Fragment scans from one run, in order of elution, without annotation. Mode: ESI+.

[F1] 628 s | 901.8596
|mass|int|
|---|---|
|245.227|2|
|261.221|2|
|263.237|5|
|264.239|2|
|265.253|3|
|266.256|2|
|289.252|2|
|290.256|1|
|313.275|1|
|337.273|2|
|338.278|1|
|339.290|5|
|340.292|3|
|341.306|2|
|551.500|2|
|552.505|3|
|574.491|1|
|575.504|4|
|576.506|7|
|577.519|15|
|578.522|24|
|599.504|29|
|600.507|51|
|601.519|72|
|602.521|100|
|603.534|62|
|604.537|88|
|605.553|9|
|606.552|18|
|627.536|14|
|628.539|31|
|630.553|2|
|866.770|12|
|883.769|2|
|884.778|71|
|898.920|6|

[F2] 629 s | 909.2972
|mass|int|
|---|---|
|278.302|18|
|281.050|11|
|356.068|26|
|430.081|29|
|431.073|12|
|551.512|29|
|552.489|13|
|577.509|21|
|599.485|29|
|599.523|14|
|600.505|46|
|601.498|19|
|601.521|52|
|601.559|14|
|602.523|98|
|603.529|83|
|604.528|100|
|604.841|28|
|605.560|27|
|605.838|68|
|606.557|21|
|606.842|25|
|606.861|38|
|607.859|40|
|608.850|19|
|609.869|26|
|610.865|14|
|626.513|14|
|627.529|27|
|627.549|25|
|628.531|32|
|628.554|23|
|630.565|11|
|884.754|20|
|884.783|15|
|901.813|80|

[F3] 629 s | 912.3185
|mass|int|
|---|---|
|264.273|3|
|269.223|1|
|287.232|1|
|287.244|1|
|339.286|1|
|353.308|1|
|565.509|2|
|589.517|2|
|591.530|18|
|599.511|2|
|607.853|13|
|607.885|2|
|608.858|15|
|609.863|14|
|610.868|9|
|610.897|1|
|611.851|2|
|611.883|8|
|612.882|4|
|613.521|6|
|613.875|2|
|613.903|1|
|614.612|2|
|614.635|1|
|615.549|1|
|625.513|3|
|625.534|1|
|627.560|2|
|632.642|1|
|639.516|1|
|639.543|1|
|894.858|17|
|895.768|5|
|895.797|1|
|909.901|1|
|912.308|100|

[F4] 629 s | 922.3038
|mass|int|
|---|---|
|577.520|1|
|614.886|1|
|615.881|1|
|616.902|2|
|617.909|1|
|633.860|1|
|905.720|1|
|922.300|100|

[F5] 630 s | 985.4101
|mass|int|
|---|---|
|88.111|21|
|102.130|21|
|103.087|7|
|223.086|7|
|281.050|16|
|282.057|11|
|283.043|8|
|356.069|5|
|985.402|100|

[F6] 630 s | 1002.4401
|mass|int|
|---|---|
|88.111|1|
|88.118|3|
|102.126|11|
|102.134|12|
|157.097|2|
|281.045|6|
|602.539|3|
|653.563|5|
|703.546|19|
|703.612|3|
|729.554|23|
|829.719|3|
|967.270|15|
|985.848|17|
|1002.451|100|

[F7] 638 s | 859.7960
|mass|int|
|---|---|
|313.279|4|
|369.349|10|
|369.364|2|
|564.531|4|
|575.490|12|
|575.521|13|
|577.518|100|
|577.578|5|
|579.538|26|
|588.521|3|
|603.541|67|
|604.551|5|
|841.771|2|
|857.052|2|

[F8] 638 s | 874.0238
|mass|int|
|---|---|
|135.111|3|
|245.227|5|
|262.230|3|
|263.236|4|
|313.271|6|
|552.507|11|
|573.455|6|
|573.472|7|
|573.495|11|
|574.473|8|
|574.494|13|
|574.521|11|
|574.587|11|
|575.505|87|
|576.508|100|
|577.508|19|
|577.531|21|
|578.527|12|
|591.535|29|
|599.504|37|
|600.505|76|
|601.496|6|
|601.515|21|
|602.516|23|
|603.522|18|
|603.567|7|
|604.513|4|
|838.714|4|
|838.757|3|
|856.691|5|
|856.728|9|
|856.747|30|
|856.775|23|

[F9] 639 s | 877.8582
|mass|int|
|---|---|
|265.252|2|
|313.273|1|
|339.289|1|
|575.504|14|
|576.508|25|
|577.519|60|
|578.522|100|
|579.534|13|
|580.538|24|
|603.535|41|
|604.538|82|
|605.550|2|
|606.551|4|
|860.776|7|
|874.998|2|

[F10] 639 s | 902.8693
|mass|int|
|---|---|
|263.237|3|
|265.252|3|
|339.290|3|
|341.304|2|
|575.503|5|
|577.518|7|
|579.533|2|
|601.518|64|
|603.532|100|
|605.548|59|
|629.550|12|
|867.776|3|
|885.790|19|
|899.931|3|

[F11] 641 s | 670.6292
|mass|int|
|---|---|
|135.115|2|
|147.114|6|
|148.117|3|
|161.135|2|
|163.139|2|
|220.210|2|
|221.227|2|
|245.216|2|
|259.237|2|
|262.248|1|
|289.283|1|
|369.351|12|
|370.354|45|
|371.357|100|
|372.363|70|
|373.345|3|
|373.372|16|
|653.444|3|
|670.632|79|

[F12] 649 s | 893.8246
|mass|int|
|---|---|
|576.386|1|
|577.515|1|
|578.520|2|
|591.534|6|
|592.533|13|
|593.551|7|
|594.551|15|
|603.537|1|
|605.554|6|
|606.547|14|
|609.547|1|
|611.563|1|
|619.565|2|
|620.568|4|
|828.669|2|
|858.719|1|
|876.813|1|
|890.971|1|
|893.828|100|

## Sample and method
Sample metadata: run type: pooled QC; method: positive mode QTOF
Dataset: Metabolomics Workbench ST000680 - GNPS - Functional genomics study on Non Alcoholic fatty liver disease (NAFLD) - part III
